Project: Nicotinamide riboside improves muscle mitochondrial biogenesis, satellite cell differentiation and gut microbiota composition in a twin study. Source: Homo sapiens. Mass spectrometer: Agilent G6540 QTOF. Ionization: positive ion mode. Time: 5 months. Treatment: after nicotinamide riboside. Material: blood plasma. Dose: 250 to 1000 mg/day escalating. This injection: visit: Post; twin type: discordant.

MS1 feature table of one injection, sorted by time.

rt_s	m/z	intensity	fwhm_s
299	111.091	3.9e2	3
299	424.363	1.4e3	43
299	218.919	6.4e2	9
300	216.923	2.1e3	10
300	250.178	9.7e2	16
300	339.345	7.4e2	12
300	59.060	5.5e2	7
300	391.341	4.8e2	20
300	469.393	4.5e2	21
300	203.061	4.5e2	5
300	702.534	4.2e2	16
301	382.380	9.8e2	9
301	175.107	4.1e2	5
301	394.353	2.3e3	152
301	512.416	1.2e3	63
301	370.956	5.9e2	4
301	145.097	4.6e2	5
301	440.381	4.6e2	9
302	234.982	1.1e3	4
302	470.996	9.6e2	2
302	538.984	7.4e2	4
302	560.966	4.3e2	3
303	280.987	2.0e3	4
303	483.407	1.1e3	9
303	396.040	8.4e2	2
303	650.980	5.5e2	2
303	661.008	5.1e2	2
303	259.005	2.4e3	4
303	395.357	7.1e2	27
303	492.978	6.1e2	3
303	460.968	5.2e2	3
303	169.036	4.1e2	3
304	212.147	9.3e2	15
304	360.924	4.8e2	5
304	179.129	4.5e2	5
304	141.067	4.2e2	9
304	270.958	1.1e3	5
304	348.974	1.1e3	5
304	215.139	6.0e2	7
304	225.131	5.4e2	10
304	644.493	5.0e2	19
304	204.133	4.4e2	3
305	227.176	5.3e2	3
305	289.293	4.9e2	4
305	311.311	4.3e2	10
306	180.050	2.2e3	4
306	338.342	1.8e3	16
306	203.139	9.1e2	5
306	158.067	7.7e2	4
306	600.467	7.5e2	24
306	308.294	6.5e2	15
306	430.915	6.5e2	4
306	266.222	6.0e2	14
306	196.127	5.7e2	13
306	707.491	4.0e2	2
306	333.300	3.8e2	9
306	391.284	1.2e3	11
306	298.029	1.2e3	4
306	228.196	9.2e2	11
306	376.318	5.2e2	7
307	140.068	2.1e3	4
307	359.125	1.2e3	6
307	196.024	6.8e2	2
307	663.454	6.4e2	22
307	386.126	6.1e2	4
307	309.228	5.6e2	14
307	384.346	4.7e2	12
307	237.233	4.6e2	22
307	130.087	4.4e2	4
307	206.895	4.4e2	4
307	55.054	1.5e3	2
307	174.124	9.6e2	19
307	218.920	6.7e2	8
307	501.199	5.3e2	5
307	425.367	4.8e2	31
307	416.144	3.9e2	3
308	200.069	1.8e3	3
308	125.021	8.0e2	3
309	433.055	2.0e3	2
309	294.939	1.7e3	6
309	60.081	1.3e3	3
309	365.066	1.3e3	2
309	355.038	1.2e3	2
309	217.994	1.2e3	3
309	103.039	8.9e2	4
309	284.910	8.1e2	3
309	569.027	8.0e2	2
309	411.072	7.8e2	2
309	501.041	7.5e2	2
309	778.513	5.4e2	3
309	330.097	4.8e2	4
309	154.027	2.1e3	3
309	599.235	6.0e2	3
309	227.155	4.9e2	4
309	489.940	4.0e2	3
309	585.478	3.8e2	6
310	430.162	2.3e3	6
310	158.091	7.1e2	4
310	209.138	6.5e2	12
310	334.137	5.5e2	4
310	145.076	3.8e2	18
310	364.341	8.9e2	29
310	288.091	4.7e2	6
311	119.016	7.8e2	2
311	115.085	4.3e2	10
311	141.102	3.8e2	8
311	212.176	3.8e2	10
312	237.168	6.3e2	8
312	707.493	5.1e2	7
312	272.233	4.6e2	4
312	392.290	4.0e2	6
312	557.444	4.0e2	18
312	570.458	1.5e3	40
312	208.136	4.7e2	9
313	217.105	1.0e3	4
313	129.102	7.6e2	15
313	174.123	6.9e2	7
313	59.060	5.2e2	5
313	409.370	4.3e2	10
313	394.259	4.3e2	9
314	130.086	2.1e3	4
314	309.225	5.0e2	14
314	223.154	1.2e3	4
314	527.435	7.6e2	13
314	497.423	5.3e2	5
314	145.098	4.6e2	9
314	133.085	3.9e2	10
315	281.198	5.2e2	13
315	339.347	5.0e2	9
315	453.400	4.2e2	10
315	245.161	1.5e3	3
315	288.290	1.2e3	25
315	628.498	5.6e2	13
315	339.343	5.4e2	13
315	89.060	4.3e2	10
316	435.324	5.0e2	9
316	322.287	4.6e2	8
316	223.117	4.0e2	8
317	414.270	5.8e2	17
317	559.517	5.2e2	21
317	222.113	9.8e2	13
317	295.212	7.2e2	27
317	336.311	6.2e2	20
317	136.111	3.9e2	13
318	139.123	1.2e3	7
318	686.441	5.0e2	13
318	168.123	1.3e3	15
318	243.287	7.5e2	9
318	227.172	6.9e2	5
318	256.176	6.8e2	18
318	199.129	6.3e2	17
318	145.985	5.2e2	6
318	213.197	3.8e2	7
319	316.321	5.6e2	13
319	571.456	4.3e2	10
320	416.145	1.3e3	5
320	266.173	1.0e3	4
320	599.236	7.5e2	5
320	294.032	6.8e2	3
320	109.076	6.1e2	9
320	572.234	5.6e2	4
320	415.056	5.4e2	2
320	195.185	4.8e2	23
320	123.044	2.1e3	3
320	501.198	1.6e3	6
320	226.159	8.5e2	18
320	330.097	6.1e2	10
320	156.112	5.9e2	10
320	658.509	5.4e2	12
320	378.322	5.2e2	10
320	446.136	4.6e2	12
320	244.190	3.8e2	9
321	472.173	5.8e2	6
321	528.197	5.6e2	6
321	450.319	5.3e2	17
321	209.137	4.7e2	12
321	141.066	4.3e2	4
321	454.376	4.0e2	6
322	376.300	8.3e2	10
322	193.142	8.3e2	4
322	407.332	6.0e2	13
322	155.082	5.6e2	9
322	90.935	4.8e2	6
323	276.145	2.3e3	2
323	80.947	1.6e3	13
323	406.329	1.1e3	24
323	239.149	1.1e3	56
323	211.070	7.7e2	3
323	187.078	6.2e2	4
323	277.145	5.1e2	4
323	322.285	4.6e2	4
323	148.096	4.5e2	18
323	360.128	4.4e2	4
323	132.102	1.7e3	10
323	237.170	9.7e2	27
323	79.989	7.2e2	13
323	265.115	6.7e2	7
324	143.082	9.1e2	3
324	145.098	6.7e2	15
324	197.128	5.1e2	5
